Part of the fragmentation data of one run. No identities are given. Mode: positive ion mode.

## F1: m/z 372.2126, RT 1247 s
(73.047, 35)
(74.050, 9)
(133.009, 8)
(149.051, 6)
(150.050, 8)
(179.966, 5)
(191.997, 6)
(222.932, 8)
(248.991, 13)
(249.983, 11)
(250.966, 24)
(251.971, 37)
(265.027, 5)
(266.016, 23)
(267.002, 35)
(267.999, 100)
(269.986, 6)
(281.057, 7)
(282.049, 26)
(336.192, 9)
(355.107, 17)
(356.073, 54)

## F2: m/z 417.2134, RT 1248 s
(181.050, 10)
(191.074, 7)
(237.086, 12)
(240.067, 16)
(313.100, 9)
(335.181, 14)
(353.203, 14)
(371.210, 100)

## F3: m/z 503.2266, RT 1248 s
(70.066, 9)
(213.123, 31)
(213.128, 62)
(335.180, 58)
(353.175, 100)

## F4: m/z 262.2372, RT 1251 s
(84.959, 11)
(88.077, 14)
(188.098, 3)
(189.138, 14)
(214.219, 100)
(244.224, 16)

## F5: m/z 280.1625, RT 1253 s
(121.028, 8)
(122.033, 13)
(149.022, 100)
(150.027, 69)
(201.055, 13)
(202.038, 6)
(202.053, 4)

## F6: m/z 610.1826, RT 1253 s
(73.046, 7)
(147.061, 4)
(221.088, 19)
(266.995, 37)
(281.038, 10)
(281.054, 19)
(355.070, 100)
(371.101, 4)
(384.949, 12)
(400.972, 15)

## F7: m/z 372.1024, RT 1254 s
(73.048, 38)
(74.049, 7)
(149.039, 5)
(150.061, 5)
(222.927, 12)
(223.924, 9)
(223.949, 6)
(248.992, 8)
(250.961, 23)
(250.973, 6)
(251.969, 44)
(265.020, 7)
(266.015, 20)
(266.997, 48)
(267.997, 100)
(268.972, 5)
(269.988, 5)
(282.043, 18)
(355.079, 8)
(355.107, 6)
(356.049, 12)
(356.069, 64)

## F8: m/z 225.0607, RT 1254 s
(65.042, 6)
(75.047, 5)
(84.957, 3)
(91.056, 5)
(116.008, 8)
(120.997, 18)
(135.011, 11)
(162.949, 30)
(164.963, 10)
(177.968, 7)
(192.998, 100)
(209.033, 29)

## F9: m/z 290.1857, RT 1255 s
(80.051, 42)
(81.075, 23)
(108.045, 8)
(122.097, 64)
(189.135, 100)
(217.128, 32)
(217.142, 22)

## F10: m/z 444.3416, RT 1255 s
(70.067, 100)
(112.086, 30)
(320.136, 45)

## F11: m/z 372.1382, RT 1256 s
(73.050, 24)
(111.044, 10)
(129.057, 17)
(149.042, 9)
(150.046, 9)
(178.965, 5)
(207.000, 10)
(208.036, 7)
(222.937, 19)
(223.925, 5)
(249.992, 17)
(250.958, 22)
(250.975, 13)
(251.966, 62)
(266.015, 29)
(266.988, 17)
(267.003, 20)
(267.996, 100)
(269.977, 8)
(282.047, 16)
(354.198, 7)
(356.067, 64)

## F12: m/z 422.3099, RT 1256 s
(57.075, 4)
(67.057, 10)
(67.063, 8)
(81.074, 32)
(83.087, 4)
(95.088, 19)
(105.072, 5)
(107.089, 10)
(109.105, 28)
(131.082, 12)
(133.106, 11)
(149.135, 9)
(161.133, 9)
(260.110, 12)
(261.220, 39)
(279.161, 12)
(279.223, 45)
(387.264, 33)
(387.284, 100)
(422.309, 15)

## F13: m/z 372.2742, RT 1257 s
(73.047, 36)
(133.016, 9)
(147.066, 24)
(178.960, 14)
(210.088, 10)
(223.940, 12)
(248.979, 27)
(249.993, 11)
(250.973, 23)
(251.968, 81)
(251.989, 9)
(265.018, 15)
(266.011, 9)
(266.996, 69)
(267.998, 100)
(268.013, 19)
(268.976, 12)
(269.978, 9)
(282.049, 41)
(355.114, 10)
(356.058, 37)
(356.073, 9)

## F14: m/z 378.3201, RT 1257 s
(81.070, 14)
(279.223, 100)

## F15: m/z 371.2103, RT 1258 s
(73.048, 36)
(129.054, 6)
(133.013, 6)
(149.040, 4)
(162.972, 5)
(178.967, 6)
(190.998, 7)
(192.977, 7)
(205.016, 5)
(207.026, 5)
(222.936, 11)
(248.991, 16)
(250.965, 54)
(252.951, 3)
(265.021, 16)
(267.001, 100)
(268.978, 7)
(281.051, 20)
(285.016, 7)
(335.183, 5)
(355.071, 38)
(371.209, 24)

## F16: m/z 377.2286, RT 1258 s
(81.032, 12)
(217.076, 20)
(229.064, 92)
(233.103, 31)
(244.053, 11)
(247.088, 11)
(321.173, 36)
(323.200, 18)
(341.206, 100)
(359.163, 13)
(359.195, 77)
(377.234, 39)

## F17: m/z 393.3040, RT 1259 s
(104.054, 4)
(109.074, 3)
(149.027, 3)
(149.106, 20)
(150.110, 13)
(150.121, 5)
(189.137, 10)
(245.197, 4)
(277.204, 14)
(375.256, 5)
(375.295, 62)
(375.311, 19)
(375.330, 5)
(393.306, 100)

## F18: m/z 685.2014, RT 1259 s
(73.050, 5)
(147.065, 29)
(207.028, 14)
(207.037, 5)
(208.029, 14)
(267.988, 5)
(296.103, 17)
(341.021, 18)
(342.015, 100)
(429.092, 80)
(430.073, 7)
(430.101, 13)
(667.260, 17)
(667.389, 25)
(685.208, 25)

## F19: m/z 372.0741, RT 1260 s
(73.048, 32)
(74.048, 12)
(133.017, 5)
(150.042, 8)
(192.977, 5)
(205.010, 7)
(207.994, 8)
(222.929, 5)
(223.942, 10)
(248.986, 5)
(249.972, 9)
(249.991, 13)
(250.970, 36)
(251.969, 49)
(266.020, 7)
(266.996, 26)
(267.008, 14)
(268.002, 100)
(282.053, 41)
(327.071, 10)
(355.137, 19)
(356.075, 86)

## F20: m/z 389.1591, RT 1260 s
(73.049, 8)
(74.050, 13)
(101.063, 15)
(129.051, 4)
(131.053, 8)
(147.059, 4)
(180.945, 9)
(207.037, 10)
(250.970, 17)
(251.966, 15)
(266.991, 19)
(267.999, 34)
(268.012, 12)
(356.052, 16)
(356.072, 100)

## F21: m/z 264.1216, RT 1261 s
(84.961, 4)
(164.072, 23)
(176.071, 21)
(191.001, 7)
(218.115, 100)
(223.053, 4)
(246.180, 4)

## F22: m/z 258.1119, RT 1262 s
(56.966, 6)
(79.053, 5)
(115.057, 20)
(128.064, 31)
(141.061, 6)
(141.069, 40)
(143.077, 13)
(156.894, 3)
(165.070, 7)
(167.090, 10)
(169.093, 4)
(184.111, 5)
(212.107, 100)
(212.131, 8)

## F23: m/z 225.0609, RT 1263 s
(77.038, 8)
(101.951, 7)
(116.061, 5)
(151.057, 4)
(162.951, 13)
(164.964, 10)
(166.979, 17)
(167.071, 4)
(192.996, 54)
(207.029, 10)
(209.026, 100)
(211.008, 16)

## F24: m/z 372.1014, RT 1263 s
(73.047, 21)
(74.048, 5)
(111.042, 5)
(129.059, 11)
(205.014, 16)
(208.040, 10)
(222.943, 5)
(248.989, 6)
(249.991, 17)
(250.974, 27)
(251.966, 39)
(266.022, 28)
(266.993, 26)
(267.005, 24)
(267.998, 100)
(269.993, 6)
(281.047, 7)
(282.045, 18)
(286.003, 4)
(327.073, 5)
(356.042, 12)
(356.072, 48)

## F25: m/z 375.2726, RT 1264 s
(55.057, 8)
(69.070, 18)
(73.051, 14)
(79.058, 9)
(81.069, 57)
(97.069, 42)
(107.079, 44)
(109.069, 100)
(269.011, 35)
(301.109, 55)
(321.253, 95)

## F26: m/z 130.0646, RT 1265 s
(50.020, 18)
(51.024, 29)
(55.937, 2)
(56.050, 3)
(56.054, 11)
(60.989, 11)
(68.053, 4)
(71.931, 21)
(72.936, 4)
(77.037, 44)
(77.044, 7)
(84.041, 7)
(84.047, 3)
(84.082, 5)
(88.907, 7)
(102.041, 8)
(103.052, 31)
(130.066, 100)

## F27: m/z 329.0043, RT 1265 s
(55.059, 7)
(67.059, 4)
(72.086, 10)
(79.056, 18)
(80.973, 4)
(86.099, 18)
(95.091, 13)
(98.985, 100)
(198.144, 10)
(198.159, 7)
(254.062, 12)
(275.202, 12)
(283.081, 17)

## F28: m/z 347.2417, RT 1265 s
(67.058, 22)
(91.053, 45)
(95.049, 23)
(95.083, 8)
(105.071, 24)
(129.021, 9)
(133.100, 58)
(135.115, 27)
(151.113, 29)
(167.107, 40)
(172.869, 31)
(183.071, 42)
(247.216, 12)
(255.104, 37)
(293.209, 100)
(329.099, 28)

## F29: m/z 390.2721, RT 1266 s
(73.049, 20)
(91.056, 15)
(96.044, 12)
(105.072, 8)
(109.065, 12)
(133.093, 18)
(197.128, 17)
(223.171, 24)
(227.192, 24)
(250.972, 19)
(252.950, 19)
(252.966, 19)
(267.009, 39)
(268.996, 78)
(319.222, 36)
(337.239, 22)
(337.247, 29)
(344.255, 22)
(355.241, 53)
(357.054, 53)
(357.077, 53)
(372.252, 100)

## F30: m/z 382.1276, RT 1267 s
(79.056, 3)
(121.025, 8)
(134.068, 4)
(188.110, 8)
(214.082, 12)
(215.093, 7)
(216.064, 16)
(216.098, 17)
(240.120, 4)
(244.097, 100)
(265.157, 4)
(354.142, 18)
(364.115, 7)
(382.131, 44)

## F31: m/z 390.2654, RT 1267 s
(55.055, 1)
(67.057, 1)
(73.047, 4)
(109.103, 13)
(197.120, 3)
(200.103, 2)
(252.974, 8)
(252.990, 4)
(267.018, 12)
(268.991, 17)
(283.053, 1)
(286.185, 3)
(291.194, 7)
(337.226, 6)
(337.245, 4)
(357.064, 11)
(357.084, 8)
(372.237, 17)
(372.260, 19)
(390.265, 100)

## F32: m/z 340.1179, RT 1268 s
(115.052, 5)
(141.068, 98)
(149.100, 12)
(154.063, 12)
(169.064, 100)
(181.080, 20)
(181.112, 13)
(197.055, 55)
(305.178, 4)

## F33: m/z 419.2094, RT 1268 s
(71.089, 11)
(149.026, 100)
(177.132, 12)
(197.088, 6)
(223.071, 10)
(419.210, 9)

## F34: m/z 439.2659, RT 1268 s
(179.037, 2)
(277.140, 11)
(376.190, 23)
(421.213, 10)
(421.226, 7)
(439.269, 100)

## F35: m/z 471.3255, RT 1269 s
(167.066, 3)
(247.052, 3)
(471.327, 100)

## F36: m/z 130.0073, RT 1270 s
(50.020, 7)
(51.026, 27)
(55.055, 9)
(55.937, 12)
(56.052, 44)
(60.990, 15)
(65.006, 10)
(70.064, 8)
(71.929, 5)
(72.933, 5)
(77.041, 100)
(84.042, 49)
(102.045, 13)
(103.056, 13)
(128.048, 27)

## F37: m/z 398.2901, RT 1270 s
(73.072, 35)
(151.083, 100)

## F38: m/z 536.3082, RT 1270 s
(73.046, 11)
(147.058, 11)
(147.071, 11)
(207.028, 10)
(221.086, 27)
(265.004, 4)
(265.019, 20)
(281.050, 100)
(299.062, 6)
(326.968, 41)
(341.011, 19)
(358.255, 5)
(405.222, 4)
(415.025, 31)
(415.068, 7)
(503.101, 13)
(519.120, 6)
(519.138, 12)

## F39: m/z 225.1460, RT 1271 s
(68.942, 5)
(73.044, 3)
(84.960, 5)
(101.948, 12)
(105.036, 4)
(106.979, 9)
(119.004, 6)
(135.011, 7)
(139.978, 4)
(147.042, 5)
(153.035, 5)
(162.956, 5)
(164.972, 12)
(192.995, 100)
(209.033, 85)

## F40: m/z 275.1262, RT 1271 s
(55.057, 10)
(77.046, 16)
(95.081, 13)
(127.867, 10)
(140.920, 16)
(143.088, 22)
(147.117, 6)
(201.049, 100)
(202.044, 19)
(202.054, 36)
(257.177, 29)

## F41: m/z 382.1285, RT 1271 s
(107.047, 4)
(188.110, 13)
(199.066, 3)
(216.100, 14)
(222.086, 4)
(244.097, 100)
(294.119, 6)
(382.128, 49)

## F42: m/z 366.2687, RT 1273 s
(91.056, 6)
(172.111, 3)
(174.053, 8)
(207.061, 3)
(366.265, 100)

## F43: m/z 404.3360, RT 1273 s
(67.059, 22)
(69.076, 89)
(72.084, 23)
(79.060, 47)
(93.073, 26)
(147.113, 16)
(168.070, 35)
(230.092, 81)
(291.191, 23)
(351.225, 100)

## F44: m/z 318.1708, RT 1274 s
(56.970, 5)
(100.930, 3)
(107.054, 7)
(141.070, 8)
(146.108, 16)
(159.077, 64)
(161.095, 13)
(188.076, 14)
(188.100, 19)
(204.106, 14)
(216.093, 10)
(216.106, 35)
(230.111, 21)
(272.155, 100)
(272.170, 20)

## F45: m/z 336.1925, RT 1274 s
(69.071, 5)
(123.093, 27)
(151.086, 33)
(165.134, 46)
(193.135, 100)
(196.054, 25)
(221.125, 40)
(221.136, 13)
(290.185, 20)
(290.193, 41)
(290.206, 31)
(336.189, 22)

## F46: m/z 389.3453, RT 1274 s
(73.049, 22)
(74.046, 18)
(92.061, 14)
(98.972, 4)
(107.088, 26)
(170.997, 23)
(224.062, 16)
(249.989, 25)
(250.962, 76)
(251.970, 59)
(257.067, 6)
(266.992, 64)
(267.992, 43)
(268.009, 46)
(281.045, 36)
(282.043, 24)
(356.068, 100)
(369.160, 20)
(372.103, 27)

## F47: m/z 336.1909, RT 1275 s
(150.080, 12)
(150.095, 9)
(151.092, 18)
(165.133, 10)
(193.131, 28)
(193.144, 17)
(221.125, 100)
(290.186, 66)
(318.178, 4)

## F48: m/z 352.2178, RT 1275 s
(165.135, 4)
(279.234, 3)
(282.158, 6)
(334.120, 6)
(335.164, 9)
(335.180, 15)
(336.210, 6)
(352.213, 100)

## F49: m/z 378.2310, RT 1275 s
(67.058, 13)
(81.068, 5)
(81.074, 7)
(95.088, 15)
(113.098, 6)
(131.085, 6)
(177.129, 10)
(179.146, 7)
(228.107, 4)
(279.237, 100)
(297.228, 4)
(297.251, 31)
(322.199, 42)
(340.225, 38)
(342.208, 48)

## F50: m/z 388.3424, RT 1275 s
(73.048, 24)
(93.072, 10)
(129.053, 14)
(147.060, 9)
(178.962, 10)
(205.018, 5)
(222.939, 5)
(248.989, 18)
(250.970, 28)
(265.026, 6)
(266.977, 9)
(266.999, 71)
(268.987, 6)
(281.053, 29)
(289.261, 18)
(299.194, 9)
(317.221, 6)
(350.140, 7)
(352.158, 10)
(352.177, 14)
(355.072, 100)
(370.173, 22)

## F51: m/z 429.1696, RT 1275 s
(123.121, 5)
(335.175, 8)
(335.195, 23)
(371.211, 32)
(371.228, 36)
(375.194, 16)
(393.198, 100)

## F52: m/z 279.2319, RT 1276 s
(65.041, 6)
(67.055, 5)
(81.070, 4)
(93.035, 6)
(121.027, 12)
(149.022, 100)
(171.033, 3)
(201.042, 20)

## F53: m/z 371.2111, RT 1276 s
(73.048, 33)
(111.043, 6)
(129.056, 6)
(133.012, 6)
(167.074, 5)
(178.970, 5)
(205.016, 4)
(207.002, 5)
(207.072, 5)
(222.940, 8)
(248.989, 20)
(250.969, 41)
(252.945, 6)
(265.015, 12)
(266.998, 100)
(281.048, 22)
(317.174, 7)
(335.186, 18)
(335.200, 10)
(353.198, 5)
(355.074, 35)
(371.210, 66)

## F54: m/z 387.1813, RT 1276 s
(67.056, 3)
(72.939, 5)
(135.121, 7)
(146.989, 9)
(149.002, 5)
(179.043, 5)
(209.026, 4)
(223.033, 21)
(225.053, 8)
(239.063, 6)
(243.079, 10)
(253.065, 17)
(267.070, 19)
(268.068, 6)
(333.148, 14)
(349.142, 5)
(349.156, 10)
(351.164, 100)
(351.229, 11)
(369.176, 62)
(387.183, 75)

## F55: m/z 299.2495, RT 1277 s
(79.056, 16)
(86.101, 4)
(91.060, 13)
(95.086, 31)
(192.988, 25)
(248.990, 28)
(250.988, 100)
(267.006, 11)
(267.021, 29)
(281.050, 30)
(283.042, 76)
(283.056, 23)

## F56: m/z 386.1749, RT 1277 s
(55.935, 17)
(84.966, 9)
(115.955, 13)
(116.960, 11)
(128.957, 34)
(163.109, 13)
(178.044, 13)
(178.981, 26)
(200.047, 52)
(211.035, 43)
(211.044, 14)
(224.047, 100)
(225.021, 15)
(240.084, 69)
(267.062, 40)
(267.077, 12)
(268.072, 32)
(279.070, 17)
(286.079, 17)
(286.091, 67)
(341.107, 27)
(368.157, 28)

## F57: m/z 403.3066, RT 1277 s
(133.101, 3)
(145.067, 7)
(145.103, 7)
(157.007, 4)
(321.195, 10)
(339.209, 100)
(385.090, 50)

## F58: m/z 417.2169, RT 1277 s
(167.080, 4)
(209.082, 14)
(211.064, 5)
(223.097, 3)
(317.195, 4)
(335.187, 31)
(353.188, 7)
(371.206, 100)
(399.184, 3)
(417.214, 6)

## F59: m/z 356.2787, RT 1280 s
(67.054, 20)
(81.078, 6)
(93.071, 6)
(140.051, 37)
(145.101, 15)
(167.063, 100)
(185.071, 34)
(195.050, 26)
(195.075, 13)
(224.836, 5)
(254.090, 10)
(264.116, 5)
(292.093, 21)
(292.114, 61)
(310.111, 16)
(320.255, 69)
(338.110, 31)

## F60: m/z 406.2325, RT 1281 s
(70.064, 5)
(116.068, 17)
(122.095, 7)
(132.074, 11)
(150.086, 15)
(150.094, 40)
(178.084, 100)
(263.176, 5)
(388.233, 25)

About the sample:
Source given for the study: vinegar
Mass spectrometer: Agilent 5977B,  TripleTOF5600
Material: commercial vinegar
Study: Comprehensive Metabolomic Comparison of Five Cereal Vinegars Using Non-Targeted and Chemical Isotope Labeling LC-MS Analysis
